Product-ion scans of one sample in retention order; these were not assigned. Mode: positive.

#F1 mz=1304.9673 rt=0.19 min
602.023 7
637.942 7
660.724 6
682.275 8
701.972 100
703.961 71
705.094 9
712.973 10
745.983 8
882.713 6
895.762 13
970.621 9
988.081 11
1047.987 7
1060.538 8
1076.926 9
1190.969 8
1304.970 81

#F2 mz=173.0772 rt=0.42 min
102.967 7
125.960 11
129.013 8
130.964 6
132.001 8
141.084 8
141.955 7
143.987 6
146.959 8
148.967 5
149.926 5
153.956 14
154.961 5
155.975 8
162.020 7
167.019 7
167.947 9
173.076 100

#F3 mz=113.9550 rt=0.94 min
83.055 34
90.943 100
91.019 56
100.940 85
108.957 78
110.957 37

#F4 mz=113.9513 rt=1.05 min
88.966 14
90.944 100
91.948 13
99.004 17
108.954 23

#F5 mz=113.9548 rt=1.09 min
90.943 100
100.941 14
108.956 24

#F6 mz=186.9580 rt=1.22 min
84.954 12
88.959 9
89.936 9
102.947 10
113.958 8
123.941 13
128.930 9
128.949 26
141.955 14
142.952 9
146.957 25
150.956 13
157.033 8
159.965 17
163.937 58
164.058 9
174.125 8
181.950 100

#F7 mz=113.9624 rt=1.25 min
90.941 56
97.021 9
108.956 8
113.960 100

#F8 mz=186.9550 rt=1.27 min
97.973 10
105.931 24
118.935 9
123.944 9
128.948 23
135.945 9
135.966 13
138.986 10
141.958 30
145.922 24
146.959 34
153.956 9
159.969 35
163.002 9
163.938 32
177.006 10
181.950 100
182.953 13

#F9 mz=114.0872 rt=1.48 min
90.943 100
91.053 7
91.945 8
100.939 6
108.961 9
114.087 78

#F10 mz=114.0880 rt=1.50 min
86.042 10
90.943 67
100.941 20
103.994 13
108.958 53
114.088 100

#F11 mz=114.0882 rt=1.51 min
90.943 59
100.938 15
108.959 16
114.088 100

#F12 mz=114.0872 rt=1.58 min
86.057 3
90.943 11
100.939 21
108.953 7
112.072 3
114.088 100

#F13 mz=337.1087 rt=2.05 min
135.070 3
181.995 2
213.037 2
246.905 3
250.991 2
261.030 4
282.871 2
288.887 3
292.949 3
294.847 2
298.966 3
299.091 2
308.933 4
316.915 2
324.884 3
332.150 3
335.150 4
337.105 100

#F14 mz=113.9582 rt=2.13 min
79.095 4
90.943 79
90.993 7
100.002 4
100.942 7
109.950 5
113.959 100

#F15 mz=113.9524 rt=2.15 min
90.943 100
101.941 6
108.956 27
109.954 9
112.014 8

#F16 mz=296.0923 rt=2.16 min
90.969 12
96.042 9
119.950 6
148.961 6
155.149 7
178.888 12
206.979 6
231.924 11
237.075 8
242.194 7
243.852 8
244.880 8
248.962 9
268.055 7
268.077 9
273.837 10
283.895 10
296.091 100

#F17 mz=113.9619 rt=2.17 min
75.004 9
90.925 6
90.943 47
100.939 5
108.949 10
113.961 100

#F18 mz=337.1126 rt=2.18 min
178.973 93
296.051 100
310.929 59
313.057 59
314.855 78
315.026 67
316.066 96
331.224 93
334.868 89

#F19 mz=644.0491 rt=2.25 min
232.135 31
331.227 20
337.111 26
342.822 29
398.805 24
441.860 26
460.073 23
518.727 24
518.849 24
541.014 26
550.132 20
562.181 22
567.979 22
589.756 23
591.969 21
603.019 25
622.049 29
641.014 100

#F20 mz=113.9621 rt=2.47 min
90.943 90
91.129 9
100.938 17
113.960 100

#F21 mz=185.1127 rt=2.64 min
89.938 4
90.943 5
106.940 5
116.939 5
128.948 5
131.961 9
142.960 7
145.922 5
159.970 5
161.933 5
162.997 6
163.113 6
163.937 19
171.224 6
179.955 5
181.133 5
181.950 19
185.113 100

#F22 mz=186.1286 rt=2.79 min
118.942 25
127.087 24
128.945 38
137.075 16
143.957 20
145.101 14
146.965 14
154.021 21
159.964 16
161.948 21
163.000 17
163.114 100
163.939 43
164.117 21
171.041 18
179.980 24
181.121 56
181.950 51

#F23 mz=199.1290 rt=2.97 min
82.070 7
88.927 5
99.979 6
117.943 6
119.083 5
126.971 6
128.944 12
146.961 10
158.960 15
165.979 6
166.963 7
170.017 5
176.009 5
176.969 15
196.010 4
197.022 7
199.128 100

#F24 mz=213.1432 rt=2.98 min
124.999 4
127.001 5
129.033 5
131.927 11
145.034 7
147.080 6
150.004 7
151.053 7
157.987 6
167.946 6
172.953 14
180.102 5
184.053 6
185.988 10
188.957 6
195.128 8
203.108 7
213.141 100

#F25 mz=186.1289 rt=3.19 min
79.017 11
105.930 9
107.948 7
118.932 6
127.088 14
128.946 12
135.942 6
143.955 6
145.100 15
159.964 13
161.962 8
163.114 100
163.939 15
164.116 15
165.984 6
181.124 22
181.951 26
186.129 15

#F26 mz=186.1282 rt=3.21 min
107.045 13
109.062 7
114.953 6
126.950 8
127.091 24
128.091 8
128.949 18
136.950 13
142.960 8
143.998 8
144.988 13
145.100 43
159.972 15
160.970 11
163.113 100
163.933 24
181.125 44
181.948 31

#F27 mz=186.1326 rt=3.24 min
106.038 13
113.978 7
114.952 16
127.090 8
141.964 7
143.097 7
145.102 52
145.926 16
156.973 8
159.969 11
161.970 9
163.113 100
163.940 11
164.111 12
164.126 10
168.060 9
181.125 25
181.949 18

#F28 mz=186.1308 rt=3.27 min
79.017 9
89.027 7
93.034 9
105.933 8
107.046 13
116.937 7
127.092 7
143.959 8
145.098 15
145.943 7
146.101 13
146.961 7
163.113 100
163.936 9
164.114 29
181.123 36
181.948 19
182.016 8

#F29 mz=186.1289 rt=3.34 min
77.001 4
83.082 4
105.927 5
107.049 5
114.952 4
116.922 4
125.966 4
127.091 26
139.970 4
145.103 12
161.966 12
163.114 100
163.939 9
164.118 13
173.995 4
181.123 26
181.949 12
186.132 6

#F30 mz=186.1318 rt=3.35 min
93.044 6
114.956 12
115.960 10
116.945 6
121.064 5
127.093 11
132.955 7
135.943 9
145.102 10
146.923 7
161.973 8
163.003 13
163.113 100
174.053 9
176.018 8
179.976 7
181.124 28
182.940 7

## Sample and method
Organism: Homo sapiens
MS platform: maXis
Run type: standard
Study: DrugMetabolism
MassIVE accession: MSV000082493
